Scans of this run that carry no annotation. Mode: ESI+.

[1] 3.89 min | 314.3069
strong (>30%): m/z 296.2970 314.3080
medium (5-30%): m/z 106.0847 184.0697 187.1137 292.1465 297.2984
weak (<5%): m/z 100.0720 149.0636 165.1723 183.0281 192.9824 201.0333 227.1335 235.9806 251.0958 256.1061 296.1726 298.3050 311.1308 311.8690 312.1334

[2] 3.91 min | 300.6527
strong (>30%): m/z 95.0882 104.1063 104.9958 132.0847 145.0768 184.0732 198.7844 240.0448 240.0621 240.1085 245.0671 248.1570 253.0902 254.9921 256.0051 256.2157 263.0223 270.8610 275.9534 281.1527 283.1288 283.2813

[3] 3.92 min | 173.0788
strong (>30%): m/z 173.0805
medium (5-30%): m/z 84.9603 130.0389 130.0603 131.9277 133.9323 137.0127 149.9374 150.0131 155.9693 157.0849
weak (<5%): m/z 90.9012

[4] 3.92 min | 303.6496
strong (>30%): m/z 81.0712 86.0969 106.0496 123.0286 123.1184 136.9346 162.9487 172.9548 187.0928 190.9658 198.2236 204.9931 216.9780 228.9780 246.9806 254.2819 262.1106 265.1080 279.1400 281.0169 287.0109 302.1222

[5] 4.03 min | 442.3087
strong (>30%): m/z 132.0773 442.3059
medium (5-30%): m/z 81.0768 90.0463 90.0609 133.0769 133.0992 155.0911 161.1328 282.0296 311.2376 374.1092 423.3281
weak (<5%): m/z 89.0130 135.1169 171.0045 177.1628 202.1324 375.8918 377.3831 418.4756 440.2686

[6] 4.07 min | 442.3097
strong (>30%): m/z 132.0774 442.3087
medium (5-30%): m/z 90.0529 119.0863 125.0975 133.0821 161.1312 163.1449 177.1262 188.1614 189.1651 205.1563 239.9813 261.1771 275.2077 285.0649 295.0015 387.0872 393.3130 423.0254 423.1394 423.3258

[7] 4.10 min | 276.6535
strong (>30%): m/z 104.1098 116.9643 118.9219 142.0739 163.0273 167.0216 167.0468 181.9645 184.0800 187.0802 210.9720 214.9573 224.0402 224.2317 228.9660 240.1125 244.0263 248.9600 253.9612 256.1178 260.1307
medium (5-30%): m/z 192.9496

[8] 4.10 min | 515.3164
strong (>30%): m/z 104.1069 459.2482 515.3165
medium (5-30%): m/z 86.0957 146.9841 184.0741 313.2770 460.2502 478.3302
weak (<5%): m/z 162.9486 172.9535 198.9654 216.9785 273.0021 278.9373 308.9486 313.2431 331.2139 415.2298 485.7669 486.2811 498.2634

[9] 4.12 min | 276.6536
strong (>30%): m/z 104.1068 131.0034 136.9271 149.0080 158.0398 167.0504 172.9523 183.9818 184.0710 216.9793 244.0287 246.9921 255.9969 257.0093 258.0347 267.0993 268.1522
medium (5-30%): m/z 81.0716 86.0986 188.9266 196.9341 199.9731

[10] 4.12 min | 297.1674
strong (>30%): m/z 184.0735 256.0057 277.1568 286.1553
medium (5-30%): m/z 83.0875 99.1142 127.1476 137.1373 167.0537 180.9599 184.0518 185.0755 188.9313 195.1209 211.1856 214.9391 228.9754 240.1055 267.8335 268.1586 269.9068 274.0036

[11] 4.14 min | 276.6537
strong (>30%): m/z 85.0874 95.0829 99.9859 125.0014 136.9297 139.0374 150.0490 153.0050 158.0423 162.9468 169.0455 172.9488 184.0727 196.9250 207.0575 216.9728 233.1305 240.1082 247.0648 261.9261 268.1497 273.0043

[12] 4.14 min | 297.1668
strong (>30%): m/z 167.0431 172.9598 184.0759 197.9467 214.9394 244.0271 255.9982 257.1523 275.7962 276.8087 277.1302 277.1566 286.1553 295.1502
medium (5-30%): m/z 95.0875 121.1022 179.0371 196.9323 246.9836 255.1923 256.0213 256.2665

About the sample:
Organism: Mus musculus
Instrument: Bruker impact HD (Q-TOF)
Study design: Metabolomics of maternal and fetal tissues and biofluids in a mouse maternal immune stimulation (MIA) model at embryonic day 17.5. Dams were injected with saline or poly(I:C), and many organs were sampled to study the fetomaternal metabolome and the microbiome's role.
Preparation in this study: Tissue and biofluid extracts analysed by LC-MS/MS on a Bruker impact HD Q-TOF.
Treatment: saline (vehicle control)
Material: maternal brain
Time: embryonic day 17.5
Dataset: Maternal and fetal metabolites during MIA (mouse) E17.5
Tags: Microbiome, pregnancy, fetomaternal
